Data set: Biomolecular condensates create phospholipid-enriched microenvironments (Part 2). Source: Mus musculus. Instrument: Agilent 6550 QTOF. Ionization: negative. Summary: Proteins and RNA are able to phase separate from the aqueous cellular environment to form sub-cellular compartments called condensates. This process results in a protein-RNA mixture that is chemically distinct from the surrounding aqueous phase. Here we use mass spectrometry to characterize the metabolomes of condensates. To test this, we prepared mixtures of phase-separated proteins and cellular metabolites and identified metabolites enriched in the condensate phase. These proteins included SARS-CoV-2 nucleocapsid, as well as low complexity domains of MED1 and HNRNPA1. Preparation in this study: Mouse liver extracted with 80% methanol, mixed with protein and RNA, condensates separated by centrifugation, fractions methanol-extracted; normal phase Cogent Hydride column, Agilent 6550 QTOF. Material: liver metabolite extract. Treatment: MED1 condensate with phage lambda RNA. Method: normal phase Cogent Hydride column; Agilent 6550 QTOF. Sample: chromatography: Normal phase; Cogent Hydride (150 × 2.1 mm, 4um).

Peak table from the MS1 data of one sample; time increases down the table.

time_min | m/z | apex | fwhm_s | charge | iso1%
2.78 | 208.986 | 2.1e4 | 16 | - | -
2.80 | 174.017 | 3.3e4 | 20 | - | -
2.80 | 234.995 | 2.4e4 | 27 | - | -
2.80 | 140.985 | 1.6e4 | 6 | - | -
2.81 | 481.131 | 1.8e4 | 7 | - | -
2.83 | 470.026 | 2.2e4 | 13 | - | -
2.83 | 417.012 | 1.8e4 | 24 | - | -
2.85 | 256.940 | 4.1e4 | 17 | - | -
2.85 | 189.058 | 3.3e4 | 16 | - | -
2.85 | 359.042 | 2.4e4 | 9 | - | -
2.86 | 302.997 | 2.5e4 | 54 | - | -
2.90 | 272.046 | 4.2e4 | 16 | - | -
2.90 | 185.007 | 3.7e4 | 11 | - | -
2.90 | 71.014 | 1.7e4 | 6 | - | -
2.90 | 423.008 | 1.6e4 | 6 | - | -
2.91 | 279.002 | 2.9e4 | 14 | - | -
2.91 | 262.993 | 2.4e4 | 25 | - | -
2.93 | 238.985 | 1.9e4 | 49 | - | -
2.93 | 146.988 | 1.7e4 | 8 | - | -
2.93 | 188.000 | 1.6e4 | 10 | - | -
2.98 | 334.062 | 2.6e4 | 50 | - | -
2.98 | 674.039 | 2.0e4 | 27 | - | -
2.98 | 243.063 | 1.8e4 | 10 | - | -
2.98 | 361.999 | 1.8e4 | 21 | - | -
2.98 | 435.002 | 1.6e4 | 10 | - | -
3.00 | 186.046 | 2.0e4 | 9 | - | -
3.01 | 202.999 | 1.6e4 | 14 | - | -
3.03 | 125.001 | 1.8e4 | 12 | - | -
3.06 | 119.035 | 2.6e4 | 22 | - | -
3.06 | 269.986 | 2.5e4 | 12 | - | -
3.06 | 338.066 | 2.2e4 | 9 | - | -
3.06 | 317.009 | 1.7e4 | 15 | - | -
3.06 | 255.000 | 1.7e4 | 19 | - | -
3.08 | 287.993 | 2.8e4 | 17 | - | -
3.08 | 115.944 | 2.1e4 | 9 | - | -
3.08 | 127.002 | 2.0e4 | 23 | - | -
3.09 | 211.002 | 4.4e4 | 20 | - | -
3.09 | 190.036 | 4.2e4 | 216 | - | -
3.09 | 473.028 | 3.4e4 | 42 | - | -
3.09 | 622.133 | 2.5e4 | 42 | - | -
